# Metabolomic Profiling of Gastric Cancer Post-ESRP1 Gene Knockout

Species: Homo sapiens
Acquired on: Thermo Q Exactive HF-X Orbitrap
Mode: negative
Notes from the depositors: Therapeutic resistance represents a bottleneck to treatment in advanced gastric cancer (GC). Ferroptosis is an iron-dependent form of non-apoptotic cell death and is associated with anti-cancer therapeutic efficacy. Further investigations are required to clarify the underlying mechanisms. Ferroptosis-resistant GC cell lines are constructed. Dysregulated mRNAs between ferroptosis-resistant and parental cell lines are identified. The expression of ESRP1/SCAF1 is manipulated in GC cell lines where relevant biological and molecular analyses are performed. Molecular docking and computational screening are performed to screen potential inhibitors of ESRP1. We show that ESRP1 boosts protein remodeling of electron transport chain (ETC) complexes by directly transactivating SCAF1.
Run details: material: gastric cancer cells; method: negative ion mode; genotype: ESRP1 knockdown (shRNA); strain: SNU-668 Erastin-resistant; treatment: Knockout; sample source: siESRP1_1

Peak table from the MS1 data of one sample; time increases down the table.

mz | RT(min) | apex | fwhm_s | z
300.049 | 0.48 | 1.9e6 | 3 | -
275.054 | 0.48 | 1.7e6 | 3 | -
219.045 | 0.48 | 1.7e6 | 2 | -
228.860 | 0.48 | 1.6e6 | 9 | -
241.960 | 0.48 | 1.6e6 | 3 | -
155.865 | 0.48 | 1.6e6 | 2 | -
259.105 | 0.48 | 1.5e6 | 3 | -
354.072 | 0.48 | 1.5e6 | 2 | -
219.062 | 0.48 | 1.5e6 | 2 | -
219.978 | 0.48 | 1.2e6 | 2 | -
294.069 | 0.48 | 1.0e6 | 2 | -
246.073 | 0.48 | 9.8e5 | 2 | -
227.983 | 0.48 | 9.3e5 | 3 | -
152.995 | 0.48 | 9.0e5 | 2 | -
303.960 | 0.48 | 8.8e5 | 2 | -
337.994 | 0.48 | 8.6e5 | 4 | -
181.071 | 0.48 | 7.8e5 | 1 | -
277.051 | 0.48 | 7.5e5 | 2 | -
281.979 | 0.48 | 7.4e5 | 2 | -
78.971 | 0.48 | 7.0e5 | 7 | -
277.991 | 0.48 | 7.0e5 | 2 | -
189.051 | 0.48 | 6.9e5 | 2 | -
299.919 | 0.48 | 6.8e5 | 2 | -
457.953 | 0.48 | 6.7e5 | 2 | -
138.914 | 0.48 | 5.9e5 | 10 | -
243.957 | 0.48 | 5.8e5 | 3 | -
413.924 | 0.48 | 5.4e5 | 3 | -
453.911 | 0.48 | 5.3e5 | 8 | -
78.945 | 0.48 | 5.2e5 | 8 | -
285.942 | 0.48 | 4.9e5 | 2 | -
301.916 | 0.48 | 4.2e5 | 2 | -
333.953 | 0.48 | 3.9e5 | 3 | -
354.958 | 0.48 | 3.6e5 | 6 | -
266.005 | 0.48 | 3.5e6 | 3 | -
202.083 | 0.48 | 3.1e6 | 3 | -
565.047 | 0.48 | 2.5e6 | 3 | 1
206.001 | 0.48 | 2.2e6 | 2 | -
212.062 | 0.48 | 2.2e6 | 2 | -
232.047 | 0.48 | 1.8e6 | 2 | -
287.987 | 0.48 | 1.7e6 | 2 | -
189.034 | 0.48 | 1.5e6 | 2 | -
272.065 | 0.48 | 1.4e6 | 2 | -
244.023 | 0.48 | 1.1e6 | 2 | -
345.945 | 0.48 | 8.7e5 | 2 | -
361.919 | 0.48 | 8.4e5 | 2 | -
294.047 | 0.48 | 8.3e5 | 2 | -
137.891 | 0.48 | 7.4e5 | 2 | -
364.793 | 0.48 | 7.1e5 | 10 | -
290.037 | 0.48 | 6.7e5 | 7 | -
158.846 | 0.48 | 6.2e5 | 2 | -
253.010 | 0.48 | 6.2e5 | 2 | -
234.044 | 0.48 | 6.2e5 | 2 | -
119.946 | 0.48 | 5.7e5 | 6 | -
199.967 | 0.48 | 5.0e5 | 8 | -
201.802 | 0.48 | 4.9e5 | 2 | -
469.885 | 0.48 | 4.8e5 | 8 | -
209.066 | 0.48 | 4.2e5 | 2 | -
346.136 | 0.48 | 4.2e5 | 2 | -
456.846 | 0.48 | 4.1e5 | 4 | -
401.937 | 0.48 | 4.0e5 | 2 | -
473.926 | 0.48 | 3.8e5 | 8 | -
303.095 | 0.48 | 3.1e5 | 3 | -
628.055 | 0.49 | 3.2e6 | 3 | -
445.052 | 0.49 | 3.0e6 | 2 | -
120.011 | 0.49 | 2.7e6 | 2 | -
260.089 | 0.49 | 1.8e6 | 4 | -
523.076 | 0.49 | 1.4e6 | 2 | -
246.109 | 0.49 | 1.2e6 | 3 | -
253.130 | 0.49 | 1.0e6 | 2 | -
579.026 | 0.49 | 1.0e6 | 2 | -
346.991 | 0.49 | 9.2e5 | 9 | -
644.029 | 0.49 | 8.9e5 | 2 | -
686.015 | 0.49 | 8.2e5 | 2 | -
344.075 | 0.49 | 6.8e5 | 2 | -
726.032 | 0.49 | 6.7e5 | 2 | -
273.120 | 0.49 | 5.5e5 | 3 | -
587.029 | 0.49 | 5.3e5 | 4 | -
247.057 | 0.49 | 5.1e5 | 2 | -
291.083 | 0.49 | 4.7e5 | 2 | -
262.104 | 0.49 | 4.6e5 | 2 | -
748.015 | 0.49 | 4.4e5 | 2 | -
416.958 | 0.49 | 4.3e5 | 8 | -
302.101 | 0.49 | 3.8e5 | 6 | -
399.994 | 0.49 | 3.6e5 | 3 | -
426.746 | 0.49 | 2.9e5 | 4 | -
233.078 | 0.50 | 3.2e6 | 2 | -
187.019 | 0.50 | 2.6e6 | 2 | -
366.057 | 0.50 | 1.4e6 | 2 | -
343.994 | 0.50 | 1.3e6 | 2 | -
219.098 | 0.50 | 1.2e6 | 2 | -
216.099 | 0.50 | 9.3e5 | 4 | -
428.057 | 0.50 | 7.3e5 | 4 | -
387.163 | 0.50 | 7.1e5 | 1 | -
92.944 | 0.50 | 6.7e5 | 8 | -
289.115 | 0.50 | 5.4e5 | 3 | -
428.026 | 0.50 | 4.2e5 | 3 | -
170.046 | 0.50 | 3.2e5 | 2 | -
347.075 | 0.51 | 2.3e6 | 2 | -
203.067 | 0.51 | 2.3e6 | 3 | -
189.087 | 0.51 | 1.7e6 | 3 | -
159.077 | 0.51 | 1.3e6 | 2 | -
266.070 | 0.51 | 8.9e5 | 2 | -
321.206 | 0.51 | 8.6e5 | 2 | -
130.061 | 0.51 | 7.7e5 | 2 | -
114.055 | 0.51 | 6.9e5 | 4 | -
290.099 | 0.51 | 5.4e5 | 3 | -
322.044 | 0.52 | 3.0e6 | 2 | -
540.053 | 0.52 | 2.5e6 | 2 | -
380.987 | 0.52 | 1.9e6 | 2 | -
217.083 | 0.52 | 1.7e6 | 6 | -
247.093 | 0.52 | 1.5e6 | 2 | -
274.105 | 0.52 | 1.3e6 | 3 | -
177.033 | 0.52 | 1.2e6 | 2 | -
613.139 | 0.52 | 1.1e6 | 3 | -
261.073 | 0.52 | 1.1e6 | 3 | -
442.987 | 0.52 | 9.2e5 | 2 | -
347.040 | 0.52 | 9.0e5 | 2 | -
402.969 | 0.52 | 6.5e5 | 2 | -
331.126 | 0.52 | 6.4e5 | 5 | -
304.115 | 0.52 | 6.2e5 | 5 | -
290.089 | 0.52 | 4.9e5 | 2 | -
155.045 | 0.52 | 4.8e5 | 4 | -
132.923 | 0.52 | 4.2e5 | 4 | -
143.045 | 0.52 | 3.2e5 | 2 | -
173.092 | 0.52 | 2.6e6 | 3 | -
203.103 | 0.52 | 1.4e6 | 2 | -
217.119 | 0.52 | 1.2e6 | 5 | -
199.037 | 0.52 | 1.2e6 | 2 | -
155.009 | 0.52 | 1.2e6 | 4 | -
322.114 | 0.52 | 1.1e6 | 6 | -
211.001 | 0.52 | 1.1e6 | 7 | -
244.130 | 0.52 | 1.0e6 | 5 | -
230.114 | 0.52 | 1.0e6 | 2 | -
134.046 | 0.52 | 1.0e6 | 3 | -
208.072 | 0.52 | 9.0e5 | 3 | -
384.032 | 0.52 | 7.9e5 | 2 | -
420.008 | 0.52 | 6.8e5 | 5 | -
132.012 | 0.52 | 5.8e5 | 3 | -
482.009 | 0.52 | 4.8e5 | 4 | -
229.048 | 0.52 | 4.8e5 | 2 | -
401.990 | 0.52 | 3.6e5 | 2 | -
110.024 | 0.53 | 1.9e6 | 6 | -
289.068 | 0.53 | 9.0e5 | 5 | -
288.922 | 0.53 | 8.1e5 | 8 | -
386.017 | 0.53 | 7.6e5 | 4 | -
406.730 | 0.53 | 5.0e5 | 7 | -
281.054 | 0.53 | 4.6e5 | 4 | -
140.034 | 0.53 | 4.6e5 | 2 | -
231.062 | 0.53 | 4.4e5 | 3 | -
428.760 | 0.53 | 4.3e5 | 3 | -
327.029 | 0.53 | 4.2e5 | 3 | -
428.713 | 0.53 | 3.6e5 | 4 | -
122.024 | 0.53 | 3.6e5 | 2 | -
162.912 | 0.53 | 3.3e5 | 2 | -
286.819 | 0.54 | 2.2e6 | 8 | -
272.843 | 0.54 | 1.9e6 | 9 | -
92.024 | 0.54 | 1.4e6 | 6 | -
328.804 | 0.54 | 7.4e5 | 9 | -
250.948 | 0.54 | 5.5e5 | 3 | -
332.798 | 0.54 | 4.2e5 | 7 | -
158.045 | 0.54 | 4.0e5 | 5 | -
464.736 | 0.54 | 3.3e5 | 2 | -
130.050 | 0.55 | 1.9e6 | 2 | -
173.004 | 0.55 | 1.8e6 | 6 | -
180.066 | 0.55 | 1.5e6 | 6 | -
283.068 | 0.55 | 1.4e6 | 6 | -
406.778 | 0.55 | 1.2e6 | 5 | -
286.925 | 0.55 | 9.0e5 | 6 | -
152.022 | 0.55 | 8.7e5 | 5 | -
360.752 | 0.55 | 8.6e5 | 9 | -
238.025 | 0.55 | 7.0e5 | 5 | -
188.999 | 0.55 | 6.1e5 | 2 | -
482.707 | 0.55 | 5.7e5 | 8 | -
366.790 | 0.55 | 5.4e5 | 10 | -
354.827 | 0.55 | 5.1e5 | 9 | -
466.733 | 0.55 | 4.7e5 | 8 | -
370.801 | 0.55 | 4.5e5 | 4 | -
350.786 | 0.55 | 3.9e5 | 3 | -
206.049 | 0.55 | 3.3e5 | 3 | -
391.911 | 0.55 | 3.2e5 | 4 | -
214.883 | 0.56 | 2.9e6 | 9 | -
270.846 | 0.56 | 2.2e6 | 9 | -
348.819 | 0.56 | 2.1e6 | 6 | -
290.861 | 0.56 | 2.1e6 | 10 | -
334.842 | 0.56 | 1.6e6 | 4 | -
408.775 | 0.56 | 1.3e6 | 4 | -
108.019 | 0.56 | 1.0e6 | 4 | -
185.993 | 0.56 | 8.5e5 | 5 | -
412.817 | 0.56 | 7.4e5 | 5 | -
392.801 | 0.56 | 7.2e5 | 3 | -
422.752 | 0.56 | 7.0e5 | 4 | -
248.863 | 0.56 | 5.7e5 | 9 | -
273.971 | 0.56 | 5.4e5 | 4 | -
250.860 | 0.56 | 5.0e5 | 10 | -
515.911 | 0.56 | 4.5e5 | 2 | -
402.736 | 0.56 | 4.0e5 | 8 | -
352.814 | 0.56 | 3.6e5 | 5 | -
96.952 | 0.56 | 2.4e6 | 5 | -
147.029 | 0.56 | 2.3e6 | 5 | -
136.917 | 0.56 | 1.9e6 | 11 | -
